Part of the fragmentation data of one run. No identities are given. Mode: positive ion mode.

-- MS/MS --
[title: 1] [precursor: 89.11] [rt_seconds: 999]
55.0547: 192
72.0444: 158
72.0810: 999

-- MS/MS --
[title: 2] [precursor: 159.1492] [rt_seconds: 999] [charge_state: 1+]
55.0547: 259
60.0810: 171
72.0446: 89
83.0491: 999
100.0753: 669
159.1495: 283

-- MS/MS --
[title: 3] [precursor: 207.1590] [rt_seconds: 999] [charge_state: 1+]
55.0546: 246
57.0700: 324
70.1005: 42
89.0595: 999
101.0963: 103
133.0857: 184
151.0957: 85

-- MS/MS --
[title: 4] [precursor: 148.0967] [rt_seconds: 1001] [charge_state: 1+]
55.0546: 11
56.0499: 99
58.0655: 13
62.9819: 40
64.9274: 63
67.0544: 39
68.0497: 185
70.0649: 35
72.0804: 13
74.0964: 48
80.0491: 38
82.0654: 183
84.0809: 22
86.0599: 105
94.0650: 222
100.0754: 71
104.1075: 90
111.1163: 36
112.0758: 116
114.0660: 70
114.0913: 74
121.9654: 15
123.9648: 49
128.9528: 15
130.0865: 115
131.1172: 70
144.9267: 12
148.0971: 999

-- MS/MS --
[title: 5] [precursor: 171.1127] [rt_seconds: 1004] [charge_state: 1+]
55.0546: 112
57.0577: 87
72.0445: 244
84.0809: 124
89.0707: 128
108.0815: 104
111.0919: 46
125.1076: 999
171.1132: 833

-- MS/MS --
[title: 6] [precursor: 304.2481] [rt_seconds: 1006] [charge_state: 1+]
53.0027: 49
55.0544: 110
69.0700: 764
83.0858: 30
111.1163: 999
199.1682: 118

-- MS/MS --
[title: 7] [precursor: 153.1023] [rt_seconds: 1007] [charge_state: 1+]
124.0757: 194
126.0553: 36
136.0752: 999
153.1022: 140

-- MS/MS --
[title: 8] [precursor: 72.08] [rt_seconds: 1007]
55.0547: 236
56.0497: 15
57.0578: 142
72.0810: 999

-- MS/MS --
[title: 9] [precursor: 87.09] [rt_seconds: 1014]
53.0389: 109
58.0655: 51
70.0654: 999
87.0918: 183

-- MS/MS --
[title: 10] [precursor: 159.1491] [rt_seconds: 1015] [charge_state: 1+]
55.0544: 237
60.0811: 170
72.0444: 66
83.0492: 999
100.0755: 674
159.1497: 268

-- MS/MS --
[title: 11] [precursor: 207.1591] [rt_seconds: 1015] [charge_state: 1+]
55.0546: 48
57.0699: 379
83.0850: 60
89.0594: 999
101.0963: 176
119.8532: 37
133.0857: 69
151.0957: 61
166.0099: 40

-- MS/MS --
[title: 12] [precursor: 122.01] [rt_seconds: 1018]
50.9447: 94
56.0290: 104
67.0648: 100
95.0600: 201
107.0729: 999
114.9979: 108

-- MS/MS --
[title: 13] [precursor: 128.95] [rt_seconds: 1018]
62.9818: 396
69.0699: 109
83.0606: 270
88.0752: 174
128.9530: 999

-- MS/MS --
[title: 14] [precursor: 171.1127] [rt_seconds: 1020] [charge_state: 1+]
55.0547: 67
57.0573: 103
72.0444: 296
84.0809: 98
89.0707: 111
108.0804: 92
125.1076: 999
171.1134: 826

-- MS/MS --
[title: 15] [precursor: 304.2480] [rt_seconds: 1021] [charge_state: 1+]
53.0024: 71
55.0543: 123
69.0700: 768
111.1163: 999
199.1682: 123

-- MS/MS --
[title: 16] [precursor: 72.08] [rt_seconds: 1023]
55.0547: 321
56.0497: 18
57.0578: 145
57.4245: 10
63.6971: 11
67.9560: 10
72.0810: 999

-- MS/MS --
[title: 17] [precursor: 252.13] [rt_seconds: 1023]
56.0497: 48
67.0544: 44
84.0809: 999
98.9839: 251
123.0547: 46
130.0868: 338
195.8385: 35

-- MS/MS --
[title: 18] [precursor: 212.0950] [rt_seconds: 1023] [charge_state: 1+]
53.0023: 21
58.0652: 143
59.0493: 29
70.0649: 9
72.0806: 131
86.0959: 6
88.0754: 34
90.0914: 80
123.0110: 135
141.0209: 10
168.0684: 50
195.1230: 5
212.0957: 999

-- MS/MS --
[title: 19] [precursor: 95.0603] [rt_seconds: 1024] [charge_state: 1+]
53.9977: 646
54.0342: 279
68.0491: 79
95.0600: 999

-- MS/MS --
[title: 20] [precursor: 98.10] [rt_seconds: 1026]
56.9651: 325
70.0650: 999
78.9758: 96

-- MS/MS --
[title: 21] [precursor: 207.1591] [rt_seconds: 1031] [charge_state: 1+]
55.0547: 125
57.0700: 369
89.0595: 999
101.0964: 212
133.0858: 123
151.0976: 121

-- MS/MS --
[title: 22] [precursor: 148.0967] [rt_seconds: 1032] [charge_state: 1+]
56.0498: 92
62.9819: 150
64.9274: 108
67.0544: 51
68.0498: 214
70.0649: 26
82.0653: 208
82.9545: 22
84.0802: 32
86.0604: 123
94.0650: 218
100.0754: 42
112.0758: 110
123.9649: 46
124.9671: 37
130.0868: 108
132.9316: 25
148.0970: 999

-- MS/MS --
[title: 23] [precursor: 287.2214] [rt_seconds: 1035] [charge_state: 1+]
53.0026: 62
55.0546: 175
69.0699: 975
83.0851: 37
111.1173: 999

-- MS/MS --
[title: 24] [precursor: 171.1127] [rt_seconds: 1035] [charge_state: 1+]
55.0547: 112
57.0573: 94
72.0446: 279
83.0858: 37
84.0809: 89
89.0707: 103
108.0804: 133
111.0919: 34
125.1075: 999
154.0866: 31
171.1132: 845

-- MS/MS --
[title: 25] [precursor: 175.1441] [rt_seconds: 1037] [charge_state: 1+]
67.0544: 32
70.0649: 186
72.0811: 676
84.0810: 999
87.0441: 60
130.0867: 218
133.0698: 37
140.1074: 71
146.1892: 35
158.1171: 146
175.1445: 370

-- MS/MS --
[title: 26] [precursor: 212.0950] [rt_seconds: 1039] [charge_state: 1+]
53.0023: 17
58.0656: 136
59.0493: 19
70.0649: 7
72.0806: 108
88.0756: 36
90.0914: 75
123.0108: 130
141.0210: 9
168.0677: 48
212.0957: 999

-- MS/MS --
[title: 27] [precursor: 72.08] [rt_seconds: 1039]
53.0389: 11
55.0547: 324
56.6329: 11
57.0574: 140
59.9438: 10
61.9462: 11
66.0182: 11
72.0810: 999

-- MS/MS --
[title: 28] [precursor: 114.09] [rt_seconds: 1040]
86.0596: 185
86.0710: 525
96.8872: 42
104.0822: 89
114.0911: 999

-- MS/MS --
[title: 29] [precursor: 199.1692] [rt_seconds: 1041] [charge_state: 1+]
53.0027: 100
55.0547: 186
69.0700: 999
111.1163: 813

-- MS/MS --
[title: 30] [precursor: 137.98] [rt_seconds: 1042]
63.9200: 81
74.9494: 84
94.0649: 205
96.9569: 132
107.0730: 999
108.9467: 98
120.0814: 262

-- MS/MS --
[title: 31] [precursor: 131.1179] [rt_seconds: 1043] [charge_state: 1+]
60.0443: 92
62.9293: 130
72.0444: 114
72.0805: 999
107.9505: 94
114.0911: 983
131.1172: 134

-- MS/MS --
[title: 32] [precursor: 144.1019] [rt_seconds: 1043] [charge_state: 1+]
53.0389: 12
58.0655: 23
67.0543: 34
72.0810: 22
79.0545: 142
81.0697: 389
84.0810: 87
91.0542: 12
98.0960: 30
109.0645: 159
126.0916: 159
127.0749: 25
144.1012: 999

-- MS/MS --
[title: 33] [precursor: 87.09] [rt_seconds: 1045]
53.0389: 155
58.0655: 36
70.0654: 999
87.0917: 216

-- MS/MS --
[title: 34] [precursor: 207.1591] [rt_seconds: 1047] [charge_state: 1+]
55.0543: 166
57.0700: 287
83.0851: 53
85.9250: 45
86.0573: 40
89.0595: 999
101.0964: 105
120.0140: 54
133.0858: 82
145.1222: 45
151.0958: 101
167.8737: 55

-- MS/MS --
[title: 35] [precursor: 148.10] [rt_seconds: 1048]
62.9818: 275
64.9273: 221
68.0496: 77
82.0652: 131
94.0648: 106
112.0756: 97
123.9647: 81
148.0969: 999

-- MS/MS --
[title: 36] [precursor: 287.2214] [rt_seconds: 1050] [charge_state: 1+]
53.0023: 59
55.0546: 184
69.0700: 999
83.0851: 42
111.1163: 943
192.8424: 33
193.1985: 32
199.1712: 44

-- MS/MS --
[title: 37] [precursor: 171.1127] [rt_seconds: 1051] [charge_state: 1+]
55.0546: 139
57.0577: 47
72.0444: 258
72.0810: 34
83.0851: 41
84.0809: 78
89.0707: 155
98.0960: 30
108.0804: 96
111.0919: 52
114.0668: 45
125.1075: 999
171.1131: 815

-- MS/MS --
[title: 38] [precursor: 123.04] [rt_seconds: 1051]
80.0497: 121
86.0763: 98
100.0241: 127
108.0762: 999
118.0348: 123

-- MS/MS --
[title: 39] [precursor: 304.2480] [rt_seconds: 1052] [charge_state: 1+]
53.0026: 65
55.0547: 151
69.0699: 835
111.1173: 999
199.1679: 129

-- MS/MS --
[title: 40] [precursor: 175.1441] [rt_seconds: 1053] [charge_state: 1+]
56.0497: 62
58.0512: 48
67.0543: 52
70.0654: 114
72.0810: 521
84.0809: 999
94.9721: 57
102.9682: 50
130.0867: 326
158.1170: 75
175.1448: 304

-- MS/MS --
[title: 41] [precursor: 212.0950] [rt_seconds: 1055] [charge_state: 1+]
53.0022: 20
58.0656: 172
59.0493: 21
70.0649: 9
72.0806: 119
86.0959: 5
88.0754: 34
90.0915: 79
123.0108: 126
168.0685: 43
212.0957: 999

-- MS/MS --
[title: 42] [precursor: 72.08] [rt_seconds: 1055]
55.0546: 316
56.0497: 20
57.0578: 163
65.9170: 13
72.0810: 999

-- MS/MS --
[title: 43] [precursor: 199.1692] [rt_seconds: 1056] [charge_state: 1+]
53.0025: 105
55.0548: 171
69.0700: 999
83.0858: 50
111.1163: 683

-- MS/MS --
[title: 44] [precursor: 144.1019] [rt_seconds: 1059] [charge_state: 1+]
53.0389: 13
55.0182: 12
56.0497: 20
67.0544: 24
79.0540: 129
81.0697: 366
84.0802: 21
98.0960: 29
109.0645: 176
126.0916: 158
127.0750: 23
144.1012: 999

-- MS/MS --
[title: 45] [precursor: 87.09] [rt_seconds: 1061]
53.0389: 156
58.0655: 81
70.0654: 999
87.0919: 159

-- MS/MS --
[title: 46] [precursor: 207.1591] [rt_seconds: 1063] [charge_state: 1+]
55.0546: 213
57.0701: 337
83.0858: 73
89.0596: 999
101.0963: 156
133.0858: 149
145.1221: 46
147.8512: 44
151.0958: 70

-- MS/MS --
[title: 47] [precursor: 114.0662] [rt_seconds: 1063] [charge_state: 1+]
61.0171: 10
86.0604: 17
86.0710: 114
114.0657: 999

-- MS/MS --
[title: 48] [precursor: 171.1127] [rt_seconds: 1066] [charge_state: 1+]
55.0543: 93
57.0578: 112
72.0445: 261
84.0809: 84
89.0707: 132
108.0804: 121
111.0919: 81
125.1076: 999
171.1132: 784

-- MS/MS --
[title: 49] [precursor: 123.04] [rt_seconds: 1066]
55.0171: 119
80.0498: 238
100.0241: 523
108.0761: 999
118.0348: 305
120.0228: 133

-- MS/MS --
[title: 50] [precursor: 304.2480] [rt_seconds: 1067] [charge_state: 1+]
53.0024: 64
55.0544: 123
69.0700: 733
111.1163: 999
199.1683: 104

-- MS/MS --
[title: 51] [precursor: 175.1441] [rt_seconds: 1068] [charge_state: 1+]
70.0649: 146
72.0810: 66
84.0810: 999
116.0710: 71
130.0867: 312
137.0426: 64
175.1450: 330

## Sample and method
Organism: Homo sapiens
Mass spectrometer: Q Exactive
Preparation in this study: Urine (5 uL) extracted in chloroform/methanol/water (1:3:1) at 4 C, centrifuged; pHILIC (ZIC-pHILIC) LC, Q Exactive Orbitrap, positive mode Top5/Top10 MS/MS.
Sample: method: pHILIC, Q Exactive, positive mode MS/MS; smoking: ExSmoker; extract: chloroform/methanol/water (1:3:1); clinical group: resistant hypertension patients; material: urine
Title: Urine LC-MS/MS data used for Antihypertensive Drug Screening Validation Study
